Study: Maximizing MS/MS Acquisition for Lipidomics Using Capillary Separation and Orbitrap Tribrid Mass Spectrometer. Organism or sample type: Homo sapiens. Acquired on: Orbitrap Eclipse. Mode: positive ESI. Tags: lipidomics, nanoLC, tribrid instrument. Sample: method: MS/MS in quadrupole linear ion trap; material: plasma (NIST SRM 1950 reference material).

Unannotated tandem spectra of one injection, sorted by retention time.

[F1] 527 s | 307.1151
peaks = {170.937: 100, 248.982: 96, 121.032: 82, 90.999: 82, 191.041: 60, 80.964: 43, 166.057: 43, 165.094: 38, 213.062: 37, 164.024: 30, 289.000: 30, 168.834: 23, 247.118: 22, 187.083: 21, 83.068: 21, 99.105: 19, 229.096: 17, 144.915: 16}

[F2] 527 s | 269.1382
peaks = {99.047: 100, 138.069: 84, 100.027: 52, 54.949: 44, 134.037: 40, 57.031: 28, 209.959: 27, 228.040: 24, 163.972: 24, 80.994: 18, 158.169: 17, 197.896: 17, 216.027: 15, 71.017: 15, 235.058: 12, 241.988: 11, 188.987: 11, 88.092: 11}

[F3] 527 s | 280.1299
peaks = {224.073: 100, 148.978: 52, 150.023: 34, 80.961: 15, 57.933: 14, 56.923: 10, 142.062: 10, 100.020: 10, 145.003: 7, 222.067: 7, 162.033: 6, 84.052: 5, 216.061: 4, 87.113: 4, 138.952: 4, 164.149: 4, 101.066: 4, 140.148: 3}

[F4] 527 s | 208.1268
peaks = {148.095: 100, 166.093: 63, 67.040: 48, 166.976: 7, 165.078: 6, 81.009: 5, 146.085: 4, 70.091: 3}

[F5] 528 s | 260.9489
peaks = {80.934: 100, 134.972: 55, 82.869: 14, 202.958: 12, 176.953: 8, 218.926: 7, 201.079: 6, 144.885: 5, 120.091: 4, 215.147: 4, 149.018: 4, 158.920: 4, 242.980: 3, 161.035: 3}

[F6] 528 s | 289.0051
peaks = {148.065: 100, 165.996: 62, 91.016: 26, 220.924: 4, 168.932: 4, 80.989: 3}

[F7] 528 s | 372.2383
peaks = {372.236: 100, 176.048: 87, 123.125: 33, 216.151: 33, 158.110: 24, 285.929: 23, 143.136: 21, 129.070: 16, 202.124: 15, 111.051: 14, 73.024: 13, 91.014: 13, 102.041: 13, 265.127: 12, 101.015: 12, 148.025: 11, 285.011: 11, 356.117: 11}

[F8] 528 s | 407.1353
peaks = {135.000: 100, 270.964: 62, 203.035: 54, 339.034: 28, 91.037: 28, 289.047: 27, 102.107: 24, 349.061: 22, 227.042: 22, 220.944: 21, 82.963: 21, 290.939: 21, 144.921: 20, 292.848: 20, 389.167: 18, 231.015: 17, 347.015: 17, 123.081: 16}

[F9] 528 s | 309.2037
peaks = {59.000: 100, 105.017: 38, 123.073: 30, 134.965: 23, 90.918: 19, 172.948: 18, 190.999: 16, 56.942: 14, 248.937: 13, 202.028: 12, 81.066: 11, 291.027: 11, 241.045: 9, 251.167: 9, 102.064: 8, 109.009: 8, 117.121: 7, 189.081: 7}

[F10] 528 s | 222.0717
peaks = {73.004: 100, 90.997: 99, 95.053: 32, 142.954: 13, 57.968: 10, 105.031: 8, 164.038: 8, 123.125: 7, 56.960: 6, 76.997: 6, 203.034: 6, 161.043: 6, 102.034: 6, 81.048: 6, 137.064: 5, 175.099: 5, 165.067: 5, 179.110: 4}

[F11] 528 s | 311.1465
peaks = {239.009: 100, 221.039: 66, 225.027: 39, 90.979: 19, 73.096: 17, 134.916: 14, 242.897: 13, 230.903: 13, 175.067: 11, 80.915: 8, 123.029: 6, 184.928: 6, 165.026: 5, 56.945: 5, 253.026: 5, 64.942: 5, 227.003: 5, 107.026: 5}

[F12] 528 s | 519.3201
peaks = {419.238: 100, 298.974: 79, 483.321: 76, 334.788: 49, 101.993: 47, 123.003: 46, 135.955: 42, 234.074: 27, 184.161: 25, 225.089: 23, 202.154: 22, 280.973: 21, 383.331: 21, 166.973: 21, 72.986: 21, 149.050: 20, 345.044: 20, 371.315: 19}

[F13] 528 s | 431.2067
peaks = {216.188: 100, 217.057: 91, 158.935: 79, 226.887: 75, 90.954: 67, 119.045: 48, 99.036: 34, 135.011: 26, 123.030: 23, 124.048: 16, 208.987: 15, 107.129: 9, 115.037: 8, 80.945: 8, 361.006: 7, 310.865: 6, 243.015: 6, 176.078: 6}

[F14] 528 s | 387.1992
peaks = {135.060: 100, 227.039: 88, 123.095: 70, 80.958: 67, 225.062: 55, 255.082: 48, 142.989: 47, 221.008: 47, 271.008: 42, 102.057: 38, 241.072: 37, 183.033: 36, 223.022: 35, 191.051: 34, 91.039: 33, 251.026: 33, 226.054: 30, 149.073: 30}

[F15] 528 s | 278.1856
peaks = {204.018: 100, 222.078: 99, 206.083: 46, 278.186: 44, 58.056: 21, 80.975: 15, 162.198: 13, 210.110: 12, 236.099: 12, 115.078: 12, 202.055: 11, 123.093: 10, 170.988: 10, 59.991: 10, 137.048: 9, 159.888: 8, 97.045: 8, 219.978: 7}

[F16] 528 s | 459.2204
peaks = {225.083: 100, 239.038: 84, 299.056: 81, 166.974: 70, 221.098: 67, 148.995: 50, 295.110: 33, 123.123: 25, 73.049: 24, 91.041: 22, 216.100: 21, 280.995: 17, 226.923: 16, 369.057: 16, 255.091: 16, 197.027: 14, 311.004: 13, 401.199: 13}

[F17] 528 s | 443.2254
peaks = {239.070: 100, 221.111: 74, 249.064: 31, 133.012: 30, 149.001: 29, 298.971: 26, 343.204: 23, 90.952: 22, 123.088: 22, 167.040: 20, 80.976: 19, 170.958: 18, 73.065: 17, 355.058: 17, 190.989: 16, 119.049: 15, 385.188: 14, 217.118: 13}

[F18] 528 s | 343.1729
peaks = {80.977: 100, 202.097: 50, 91.037: 45, 123.105: 38, 220.117: 38, 143.137: 31, 102.091: 21, 217.055: 18, 144.964: 18, 158.946: 14, 274.928: 12, 163.082: 11, 256.976: 11, 216.055: 11, 104.981: 10, 148.940: 9, 84.054: 9, 203.020: 8}

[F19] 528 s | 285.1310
peaks = {81.014: 100, 90.932: 28, 148.986: 12, 217.104: 10, 144.109: 8, 88.077: 7, 158.911: 7, 142.032: 7, 99.059: 7, 84.023: 6, 143.108: 6, 269.054: 6, 243.010: 6, 56.936: 6, 123.081: 5, 227.019: 4, 202.083: 4, 83.001: 4}

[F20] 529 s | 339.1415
peaks = {202.973: 100, 134.996: 87, 270.860: 47, 90.965: 47, 105.010: 40, 172.902: 31, 144.964: 30, 81.004: 30, 82.982: 22, 158.882: 22, 222.953: 20, 242.895: 20, 279.011: 15, 220.839: 13, 56.978: 10, 244.873: 10, 221.154: 10, 280.809: 10}

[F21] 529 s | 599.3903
peaks = {298.153: 100, 184.126: 87, 216.104: 84, 385.340: 44, 102.127: 33, 499.313: 26, 302.253: 18, 467.295: 13, 84.049: 11, 166.117: 10, 202.131: 9, 416.174: 8, 459.332: 5, 159.012: 5, 81.027: 3, 242.106: 3}

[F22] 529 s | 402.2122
peaks = {98.994: 100, 224.968: 72, 295.067: 54, 239.030: 42, 221.183: 35, 299.095: 21, 149.032: 16, 313.057: 14, 202.133: 14, 166.983: 11, 226.969: 9, 90.970: 7, 80.902: 7, 72.976: 7, 123.138: 6, 54.921: 4, 158.149: 3}

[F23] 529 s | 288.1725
peaks = {74.014: 100, 147.092: 91, 165.084: 68, 162.039: 34, 85.032: 34, 100.133: 15, 80.975: 15, 163.985: 14, 72.089: 13, 156.017: 12, 119.024: 10, 57.011: 9, 270.109: 9, 253.145: 8, 82.986: 8, 220.015: 7, 227.854: 7, 95.066: 7}

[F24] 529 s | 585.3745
peaks = {216.098: 100, 284.261: 94, 202.092: 81, 184.135: 71, 102.105: 70, 371.183: 49, 385.302: 46, 485.275: 38, 302.192: 22, 402.177: 18, 449.235: 15, 84.054: 14, 467.372: 12, 324.349: 11, 80.925: 10, 469.078: 9, 140.178: 8, 254.991: 7}

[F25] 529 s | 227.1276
peaks = {54.939: 100, 90.930: 79, 55.977: 58, 83.103: 51, 84.080: 37, 91.959: 36, 59.966: 27, 95.039: 26, 56.987: 25, 200.149: 21, 145.035: 21, 88.046: 20, 81.036: 19, 72.943: 18, 99.060: 18, 74.016: 16, 85.049: 16, 104.988: 15}

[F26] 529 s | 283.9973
peaks = {143.070: 100, 142.037: 91, 87.997: 50, 89.044: 26, 54.914: 18, 80.966: 14, 164.022: 13, 123.118: 12, 84.113: 10, 144.992: 8, 82.979: 6, 202.170: 6, 241.932: 6, 226.118: 5, 152.024: 5, 225.816: 4, 266.194: 4, 57.019: 4}

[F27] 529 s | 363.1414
peaks = {90.929: 100, 159.973: 66, 148.947: 58, 158.807: 38, 175.940: 35, 222.932: 29, 150.017: 27, 80.981: 27, 202.069: 21, 121.071: 21, 102.076: 20, 123.070: 17, 263.842: 17, 228.070: 16, 224.032: 16, 346.155: 16, 305.918: 16, 134.962: 15}

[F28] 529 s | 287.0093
peaks = {82.908: 100, 90.952: 36, 80.933: 32, 166.886: 31, 188.984: 30, 98.970: 25, 269.030: 18, 219.038: 14, 161.017: 14, 201.036: 14, 171.010: 14, 111.127: 12, 69.033: 12, 228.975: 10, 123.009: 10, 143.114: 9, 146.970: 8, 85.001: 8}

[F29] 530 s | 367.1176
peaks = {101.105: 100, 245.017: 60, 227.027: 38, 244.085: 35, 80.902: 28, 58.913: 23, 163.921: 22, 249.977: 20, 133.888: 18, 204.128: 18, 90.949: 17, 202.866: 17, 350.147: 16, 308.276: 15, 192.044: 13, 309.993: 12, 109.082: 11, 184.189: 11}

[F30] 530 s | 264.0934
peaks = {222.093: 100, 204.047: 48, 205.970: 7, 57.956: 5, 201.948: 5, 220.018: 4, 80.951: 4, 246.054: 4, 144.173: 3}

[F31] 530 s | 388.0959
peaks = {144.079: 100, 184.082: 99, 128.999: 82, 111.050: 74, 163.960: 58, 146.980: 54, 268.242: 52, 355.274: 49, 123.132: 44, 91.097: 42, 246.963: 40, 354.949: 37, 286.049: 36, 209.936: 35, 101.042: 30, 144.863: 29, 226.096: 27, 133.059: 27}

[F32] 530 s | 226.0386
peaks = {90.965: 100, 54.990: 38, 72.998: 7, 84.972: 4}

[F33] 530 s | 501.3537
peaks = {102.135: 100, 401.234: 85, 200.099: 51, 257.186: 44, 202.981: 32, 181.122: 23, 471.539: 19, 215.986: 18, 184.164: 18, 356.792: 18, 361.093: 15, 214.955: 15, 441.333: 14, 356.245: 14, 383.767: 13, 73.999: 13, 165.018: 11, 287.328: 11}

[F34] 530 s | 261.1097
peaks = {80.878: 100, 135.001: 50, 203.069: 10, 144.965: 5, 242.998: 5, 218.946: 5, 176.913: 3, 142.961: 3}

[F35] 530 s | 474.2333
peaks = {216.134: 100, 260.093: 68, 123.147: 31, 158.935: 12, 176.001: 11, 102.053: 6, 203.038: 6, 81.002: 5, 220.058: 4, 298.183: 4, 242.269: 3, 202.078: 3}

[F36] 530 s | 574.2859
peaks = {216.027: 100, 360.182: 82, 123.048: 35, 159.000: 24, 320.075: 10, 242.158: 8, 81.000: 6, 516.235: 5, 441.968: 5, 166.128: 5, 99.047: 4, 102.062: 4, 144.994: 4, 302.771: 4, 176.108: 4, 370.149: 3, 386.134: 3, 202.026: 3}

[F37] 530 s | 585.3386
peaks = {284.130: 100, 216.084: 96, 202.083: 78, 371.194: 74, 102.089: 66, 184.152: 64, 485.299: 43, 385.353: 41, 123.096: 38, 324.171: 21, 302.080: 18, 402.130: 15, 467.390: 12, 166.131: 12, 176.074: 12, 285.302: 10, 328.305: 9, 159.017: 9}

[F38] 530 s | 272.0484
peaks = {57.985: 100, 123.107: 62, 163.936: 30, 81.027: 19, 140.127: 15, 115.133: 15, 84.102: 13, 102.085: 10, 202.065: 9, 135.931: 9, 213.942: 8, 83.019: 8, 105.060: 7, 145.123: 7, 134.967: 7, 57.014: 6, 159.009: 5, 99.111: 5}

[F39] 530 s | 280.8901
peaks = {82.945: 100, 222.998: 80, 145.013: 64, 80.955: 55, 90.992: 42, 220.989: 37, 266.970: 34, 163.001: 29, 117.111: 28, 72.979: 27, 265.014: 26, 244.921: 23, 163.945: 19, 165.000: 18, 175.125: 18, 235.050: 17, 105.025: 15, 225.022: 15}

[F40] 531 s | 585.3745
peaks = {202.118: 100, 102.095: 97, 216.036: 77, 284.219: 75, 372.266: 71, 123.138: 70, 285.160: 66, 386.283: 62, 184.058: 48, 486.248: 44, 203.115: 43, 217.151: 41, 216.754: 30, 370.975: 29, 218.870: 27, 124.071: 27, 428.735: 25, 185.227: 25}

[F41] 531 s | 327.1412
peaks = {98.971: 100, 191.055: 53, 80.893: 36, 268.959: 23, 232.949: 23, 174.981: 18, 188.984: 16, 209.067: 14, 82.928: 13, 153.068: 13, 267.127: 12, 250.997: 12, 64.938: 12, 230.952: 11, 123.029: 10, 309.051: 10, 253.019: 9, 142.962: 9}

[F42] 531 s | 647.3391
peaks = {216.142: 100, 433.214: 28, 123.085: 21, 202.135: 15, 175.992: 6, 611.475: 6, 629.352: 6, 386.946: 6, 416.494: 6, 524.752: 5, 530.907: 5, 449.331: 5, 459.133: 4, 81.016: 4, 221.029: 4, 174.860: 4, 393.315: 4, 529.421: 4}

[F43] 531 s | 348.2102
peaks = {184.158: 100, 185.192: 84, 147.051: 29, 230.941: 26, 144.888: 24, 82.955: 21, 331.116: 16, 289.038: 14, 80.871: 13, 291.001: 12, 84.051: 11, 90.952: 11, 212.920: 10, 270.947: 10, 229.011: 9, 158.916: 8, 142.898: 8, 175.039: 8}

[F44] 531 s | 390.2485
peaks = {102.085: 100, 290.120: 78, 246.196: 55, 123.130: 54, 99.057: 26, 249.106: 25, 202.111: 20, 80.885: 20, 184.204: 18, 355.377: 18, 210.253: 16, 188.994: 15, 187.034: 14, 285.187: 14, 357.136: 13, 142.959: 13, 214.259: 12, 82.948: 12}

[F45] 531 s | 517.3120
peaks = {102.127: 100, 449.341: 80, 257.251: 47, 239.063: 42, 302.193: 41, 200.211: 40, 123.131: 36, 224.931: 36, 384.279: 20, 255.033: 16, 237.073: 15, 399.156: 14, 336.912: 14, 220.981: 14, 457.003: 13, 142.048: 13, 151.069: 12, 385.192: 11}

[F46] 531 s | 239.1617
peaks = {221.088: 100, 91.067: 81, 72.988: 47, 88.968: 40, 105.032: 34, 123.040: 27, 56.978: 24, 133.084: 21, 165.067: 18, 193.116: 17, 136.994: 17, 95.048: 17, 97.027: 16, 80.998: 15, 64.894: 14, 119.054: 13, 83.009: 13, 149.083: 12}

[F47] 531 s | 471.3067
peaks = {471.302: 100, 102.081: 41, 371.277: 21, 123.084: 13, 331.153: 9, 324.108: 7, 184.118: 6, 165.013: 5, 202.166: 5, 424.279: 4, 453.135: 4, 302.291: 3, 81.062: 3, 454.047: 3, 255.094: 3, 413.327: 2, 301.932: 2, 271.053: 2}

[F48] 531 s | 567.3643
peaks = {567.368: 100, 485.285: 32, 284.188: 11, 202.145: 7, 84.052: 5, 285.056: 5, 123.058: 4, 166.159: 4, 80.980: 2, 511.396: 2, 484.865: 2, 527.330: 2, 353.118: 1, 549.247: 1, 487.374: 1, 529.364: 1, 134.974: 1, 467.079: 1}

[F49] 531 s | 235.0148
peaks = {179.097: 100, 57.028: 87, 102.029: 21, 86.103: 18, 123.077: 17, 81.090: 12, 217.089: 9, 177.064: 9, 101.037: 7, 95.094: 6, 68.974: 6, 98.894: 6, 193.191: 5, 175.100: 5, 161.021: 5, 90.969: 4, 107.088: 4, 119.084: 4}

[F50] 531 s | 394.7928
peaks = {80.988: 100, 82.924: 52, 190.990: 43, 336.993: 33, 142.995: 33, 200.865: 27, 202.102: 26, 64.957: 25, 220.985: 25, 217.071: 23, 193.156: 22, 90.901: 20, 259.016: 18, 102.072: 18, 278.880: 17, 326.923: 17, 276.876: 16, 300.963: 16}

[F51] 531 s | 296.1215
peaks = {226.032: 100, 225.046: 49, 91.032: 36, 253.009: 24, 227.182: 17, 73.029: 16, 92.002: 15, 86.969: 14, 228.108: 13, 74.011: 9, 210.013: 9, 159.853: 8, 216.079: 7, 160.156: 6, 279.252: 6, 69.938: 6, 56.987: 5, 80.984: 5}

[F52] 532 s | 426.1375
peaks = {285.120: 100, 385.257: 74, 80.973: 60, 101.087: 55, 228.942: 53, 202.085: 47, 123.027: 43, 271.020: 33, 184.069: 30, 384.786: 29, 326.195: 27, 84.093: 21, 163.950: 21, 220.897: 19, 90.955: 19, 102.111: 18, 58.915: 18, 368.145: 18}

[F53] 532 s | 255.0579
peaks = {80.983: 100, 56.984: 15, 135.064: 13, 69.018: 10, 83.053: 9, 123.087: 9, 138.943: 8, 98.952: 8, 121.063: 8, 158.955: 8, 90.976: 7, 97.084: 7, 54.999: 7, 196.889: 7, 85.033: 6, 237.108: 6, 141.991: 6, 111.069: 6}

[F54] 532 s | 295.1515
peaks = {225.052: 100, 90.982: 99, 158.940: 27, 73.073: 22, 226.976: 19, 123.077: 18, 202.124: 14, 143.014: 12, 81.064: 11, 216.113: 8, 57.007: 7, 84.120: 6, 144.935: 4, 85.026: 4, 99.021: 4, 203.212: 3}

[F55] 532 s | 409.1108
peaks = {229.019: 100, 271.049: 100, 272.917: 43, 80.938: 30, 291.101: 21, 350.937: 20, 231.076: 19, 91.025: 19, 232.910: 15, 348.885: 15, 123.050: 13, 205.016: 13, 146.932: 13, 82.996: 13, 283.035: 13, 101.059: 12, 105.106: 11, 290.740: 11}

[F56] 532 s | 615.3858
peaks = {216.076: 100, 401.298: 74, 123.106: 63, 102.098: 41, 246.039: 28, 200.079: 23, 156.035: 20, 314.376: 19, 371.351: 18, 515.381: 16, 124.006: 16, 415.267: 15, 256.050: 14, 83.000: 14, 184.189: 13, 202.029: 13, 483.103: 12, 81.009: 12}

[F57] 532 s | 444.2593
peaks = {203.075: 100, 185.113: 29, 139.129: 16, 70.996: 9, 56.964: 7, 123.120: 5, 121.056: 5, 221.036: 4, 86.022: 4, 216.134: 4, 240.005: 4, 239.049: 4, 149.026: 4, 222.068: 3}

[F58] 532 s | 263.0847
peaks = {82.941: 100, 221.109: 90, 80.933: 72, 203.046: 46, 134.938: 40, 163.961: 22, 162.982: 21, 205.118: 18, 245.088: 15, 147.032: 14, 123.151: 13, 165.028: 12, 57.000: 11, 144.970: 10, 121.061: 10, 105.097: 8, 219.014: 8, 132.971: 8}

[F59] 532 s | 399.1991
peaks = {199.042: 100, 56.995: 50, 83.013: 46, 101.126: 44, 212.929: 42, 111.026: 39, 70.977: 36, 203.052: 33, 129.158: 33, 135.095: 30, 80.990: 30, 299.142: 26, 147.000: 23, 123.083: 23, 142.968: 19, 85.092: 18, 218.966: 15, 270.905: 15}

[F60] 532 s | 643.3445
peaks = {643.338: 100, 216.080: 27, 429.350: 23, 342.245: 10, 184.198: 10, 101.940: 10, 260.173: 9, 385.368: 8, 298.046: 6, 382.261: 4, 80.882: 3, 195.123: 3, 449.357: 3, 467.274: 3, 503.316: 3, 337.178: 3, 460.215: 2, 284.222: 2}
